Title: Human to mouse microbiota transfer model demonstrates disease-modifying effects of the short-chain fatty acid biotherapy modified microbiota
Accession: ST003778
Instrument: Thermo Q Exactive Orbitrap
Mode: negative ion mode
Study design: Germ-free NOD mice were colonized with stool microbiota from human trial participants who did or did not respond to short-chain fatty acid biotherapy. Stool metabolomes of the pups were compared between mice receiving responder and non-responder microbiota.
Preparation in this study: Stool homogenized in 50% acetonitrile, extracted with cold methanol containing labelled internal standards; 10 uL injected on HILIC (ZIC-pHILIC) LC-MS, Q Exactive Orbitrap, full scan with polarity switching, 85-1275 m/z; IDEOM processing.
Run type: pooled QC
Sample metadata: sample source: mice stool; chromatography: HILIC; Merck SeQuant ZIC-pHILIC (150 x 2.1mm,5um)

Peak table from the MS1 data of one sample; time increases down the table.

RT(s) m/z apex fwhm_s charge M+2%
540 193.0174 9.5e5 25 - -
540 141.0556 6.1e5 63 - -
540 198.0229 3.5e5 13 - -
540 242.0127 2.9e5 10 - -
540 345.1176 2.7e5 5 - -
541 147.0661 2.7e6 38 - -
541 173.0818 2.0e6 38 1 -
541 227.0028 1.7e6 23 - -
541 109.0293 8.3e5 23 - -
541 304.1513 4.2e5 53 - -
541 133.0582 3.5e5 17 - -
541 219.1753 2.7e5 18 - -
541 229.0981 7.1e5 17 - -
541 230.0290 4.8e5 16 - -
541 368.0985 3.9e5 33 - -
541 150.0420 3.7e5 19 - -
541 276.0872 3.0e5 14 - -
541 383.1622 2.9e5 13 - -
542 267.1096 9.4e5 18 - -
542 143.0712 5.1e5 43 - -
542 239.0412 5.1e5 17 - -
542 413.5813 4.6e5 17 - -
542 325.1403 4.0e5 40 - -
542 227.1036 3.2e5 30 - -
543 117.0191 1.5e6 17 - -
543 129.0192 1.3e6 16 - -
543 266.1030 8.8e5 38 - -
543 660.3211 2.9e5 12 - -
543 273.1340 2.8e5 54 - -
543 276.1000 2.7e5 17 - -
544 249.0875 3.5e5 21 - -
544 344.1054 3.4e5 16 - -
544 283.0465 3.2e5 25 - -
544 323.0969 3.0e5 11 - -
544 179.0567 3.0e5 26 - -
545 342.1187 4.6e5 41 - -
545 637.1399 4.2e5 22 - -
545 121.0405 3.5e5 40 - -
545 153.0560 3.2e5 44 - -
545 413.1588 2.9e5 40 - -
545 398.1435 2.9e5 15 - -
546 115.0399 1.4e6 20 - -
546 155.0348 9.0e5 42 - -
546 232.1186 8.2e5 20 - -
546 209.0818 7.5e5 15 - -
546 130.0508 7.5e5 34 - -
546 261.1092 5.8e5 42 - -
546 348.1292 5.0e5 22 - -
546 240.0990 2.9e5 15 - -
547 330.1144 2.8e6 22 2 -
547 179.0453 1.2e6 27 - -
547 166.0511 9.2e5 18 - -
547 184.0437 8.5e5 18 - -
547 177.0765 5.0e5 27 - -
547 332.0981 2.8e5 23 - -
547 170.0457 2.8e5 31 - -
548 557.1432 3.6e5 22 - -
548 229.1192 3.0e5 12 - -
549 156.0301 9.1e5 17 - -
549 178.0179 7.7e5 14 - -
549 177.0670 5.5e5 41 - -
549 294.1462 4.5e5 20 - -
549 247.0280 3.6e5 14 - -
549 371.0974 3.3e5 40 - -
549 90.9711 2.7e5 12 - -
550 211.0279 9.4e5 16 - -
550 256.1300 6.6e5 17 - -
550 404.6960 4.7e5 18 - -
550 285.0406 4.3e5 35 - -
551 234.0627 2.2e6 15 - -
551 169.0617 1.8e6 29 - -
551 120.0453 5.7e5 17 - -
551 219.7403 5.4e5 23 - -
551 157.0617 2.9e5 29 - -
551 135.0561 2.8e5 19 - -
551 349.1397 3.5e5 11 - -
551 307.1027 2.8e5 15 - -
552 148.0766 1.3e6 15 - -
552 221.0126 8.0e5 15 - -
552 314.1228 7.2e5 28 - -
552 178.0870 4.1e5 15 - -
552 174.0407 3.5e5 49 - -
552 530.1284 3.0e5 25 - -
553 404.1956 1.1e6 18 - -
553 307.0495 9.2e5 15 - -
553 205.0351 6.6e5 35 - -
553 232.0283 6.0e5 64 - -
553 263.0342 5.5e5 15 - -
553 269.4619 4.5e5 16 - -
553 538.1266 4.2e5 17 - -
553 268.5605 4.1e5 9 - -
553 809.3943 3.7e5 17 - -
553 430.1349 2.9e5 14 - -
553 162.0770 2.7e5 5 - -
554 251.0231 5.4e5 15 - -
554 346.0994 5.3e5 23 - -
554 248.1139 4.8e5 24 - -
554 291.0541 4.7e5 15 - -
554 599.1502 4.0e5 35 - -
554 292.0242 2.9e5 14 - -
554 253.0358 2.8e5 17 - -
554 192.0667 2.8e5 16 - -
554 391.1203 2.8e5 8 - -
555 184.0614 1.8e6 21 - -
555 377.1558 6.4e5 41 - -
555 281.1138 5.7e5 46 - -
555 833.8748 3.8e5 7 - -
555 282.0615 3.6e5 27 - -
555 331.1627 3.3e5 30 - -
555 345.1308 3.1e5 15 - -
555 428.1786 2.7e5 14 - -
556 191.0559 1.8e6 27 - -
556 537.1241 1.6e6 15 - -
556 268.0592 1.4e6 17 - -
556 303.0726 1.2e6 32 - -
556 144.0665 8.4e5 54 - -
556 174.0557 7.4e5 15 - -
556 267.0976 5.5e5 17 - -
556 370.1136 5.3e5 43 - -
556 260.0773 2.8e5 9 - -
556 295.0819 2.7e5 11 - -
557 345.0978 2.8e6 23 - -
557 191.0018 1.1e6 15 - -
557 167.0018 5.0e5 15 - -
557 344.1822 4.5e5 42 - -
557 185.1055 4.2e5 39 - -
557 216.0775 3.1e5 15 - -
558 134.0471 1.9e6 16 - -
558 172.0454 1.8e6 19 2 -
558 179.0347 1.1e6 25 - -
558 347.1245 8.0e5 27 - -
558 222.9739 7.3e5 15 - -
558 239.1034 6.1e5 22 - -
558 455.1398 3.7e5 25 - -
558 280.0941 3.1e5 16 - -
558 375.1294 3.1e5 17 - -
558 284.1259 3.0e5 22 - -
558 327.1675 2.9e5 14 - -
559 223.0634 9.6e5 29 - -
559 138.0559 7.2e5 25 - -
559 210.0406 7.1e5 16 - -
559 191.0824 6.1e5 15 - -
559 248.0563 4.1e5 18 - -
559 374.1567 4.0e5 45 - -
559 283.0812 3.3e5 29 - -
559 228.0514 3.0e5 16 - -
559 261.0873 2.9e5 14 - -
560 182.0458 2.3e6 15 1 -
560 238.0831 1.5e6 20 - -
560 174.0770 1.4e6 106 - -
560 114.0558 1.2e6 24 - -
560 236.1038 9.6e5 19 - -
560 390.0496 4.8e5 15 - -
560 394.1138 3.2e5 25 - -
560 123.0324 2.9e5 15 - -
560 268.0944 7.5e5 38 - -
560 235.0702 6.2e5 20 - -
560 327.1304 3.9e5 45 - -
560 159.0774 3.1e5 13 - -
560 100.0528 2.7e5 5 - -
561 212.0926 6.2e5 27 - -
561 195.0773 6.2e5 28 - -
561 112.0402 4.5e5 40 - -
561 267.1354 4.4e5 16 - -
561 337.1401 3.7e5 70 - -
561 369.0492 3.7e5 12 - -
562 292.1401 2.3e6 35 - -
562 371.2181 1.0e6 64 - -
562 335.0605 7.3e5 15 - -
562 173.0930 5.3e5 24 - -
562 331.1188 4.5e5 27 - -
562 273.0975 2.9e5 10 - -
563 399.0816 8.8e5 18 2 -
563 150.0558 8.2e5 33 - -
563 407.1563 3.3e5 15 - -
563 301.1400 3.3e5 25 - -
563 378.1192 3.2e5 41 - -
564 332.0775 1.9e6 17 - -
564 371.0768 5.0e5 11 - -
564 407.1122 3.7e5 28 - -
564 430.0653 3.2e5 11 - -
564 389.1079 3.1e5 33 - -
565 213.0880 1.1e6 23 - -
565 225.0400 5.8e5 15 - -
565 381.1304 4.6e5 25 - -
565 799.1711 3.3e5 18 - -
566 276.0735 2.6e6 18 1 -
566 223.1085 1.1e6 18 - -
566 121.0582 1.1e6 15 - -
566 116.0715 7.5e5 26 - -
566 214.0355 5.3e5 31 - -
566 153.0375 4.2e5 19 - -
566 316.0341 3.9e5 11 - -
566 326.0883 3.4e5 23 - -
566 164.0352 2.7e5 15 - -
567 213.0515 1.4e6 18 - -
567 121.0293 1.0e6 19 - -
567 293.1438 3.4e5 22 - -
568 273.0615 1.5e6 25 - -
568 123.0450 8.8e5 20 - -
